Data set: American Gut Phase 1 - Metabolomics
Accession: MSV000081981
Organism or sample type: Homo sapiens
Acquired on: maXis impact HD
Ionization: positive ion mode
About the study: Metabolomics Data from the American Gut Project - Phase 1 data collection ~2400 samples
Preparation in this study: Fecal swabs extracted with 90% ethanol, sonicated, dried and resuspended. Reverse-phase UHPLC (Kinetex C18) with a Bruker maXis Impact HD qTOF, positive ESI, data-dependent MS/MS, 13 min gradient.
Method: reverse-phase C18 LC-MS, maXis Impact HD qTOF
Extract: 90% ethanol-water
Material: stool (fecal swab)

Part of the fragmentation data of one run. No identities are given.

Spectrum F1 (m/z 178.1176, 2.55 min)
strong (>30%): 178.121
medium (5-30%): 74.932 91.053 117.936 119.049 125.962 166.986
weak (<5%): 136.929 150.013

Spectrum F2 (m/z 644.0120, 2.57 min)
strong (>30%): 641.001 644.005
medium (5-30%): 301.034 374.951 393.994 490.589 522.000 602.024 603.036 641.502

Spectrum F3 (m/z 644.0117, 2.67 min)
strong (>30%): 641.001 644.009
medium (5-30%): 276.032 340.415 384.940 451.842 490.954 582.061 602.034 641.511

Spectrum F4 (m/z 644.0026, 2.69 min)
strong (>30%): 641.002
medium (5-30%): 246.920 250.932 316.935 413.975 500.169 520.001 607.336 630.551 641.258

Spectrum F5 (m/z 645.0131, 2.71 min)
strong (>30%): 602.039 629.124 641.511 642.003 645.011
medium (5-30%): 140.073 437.987 456.988 509.390 604.980

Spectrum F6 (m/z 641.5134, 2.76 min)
strong (>30%): 232.917 243.090 425.809 448.987 453.988 495.054 521.994 582.013 602.019 622.041

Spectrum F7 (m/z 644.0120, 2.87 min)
strong (>30%): 644.013
medium (5-30%): 79.883 118.929 182.976 441.003 540.026 602.034 621.067 641.012 641.504

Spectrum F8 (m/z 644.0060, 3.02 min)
strong (>30%): 644.014
medium (5-30%): 554.957 559.541 602.013 603.208 641.004 641.179 641.293 641.509 642.303

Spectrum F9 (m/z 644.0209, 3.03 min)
strong (>30%): 150.983 182.986 410.037 602.020 602.222 618.692 622.033 641.000 641.298 641.501

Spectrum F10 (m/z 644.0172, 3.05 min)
strong (>30%): 602.011 641.008 644.015
medium (5-30%): 140.066 248.990 355.228 514.865 540.054 626.974 641.510

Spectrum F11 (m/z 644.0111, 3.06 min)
strong (>30%): 644.014
medium (5-30%): 373.966 475.124 499.482 580.034 602.027 603.003 641.007 641.041 641.501

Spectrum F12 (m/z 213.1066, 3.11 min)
strong (>30%): 213.108
medium (5-30%): 84.957 89.058 143.998 154.129 168.976 204.983
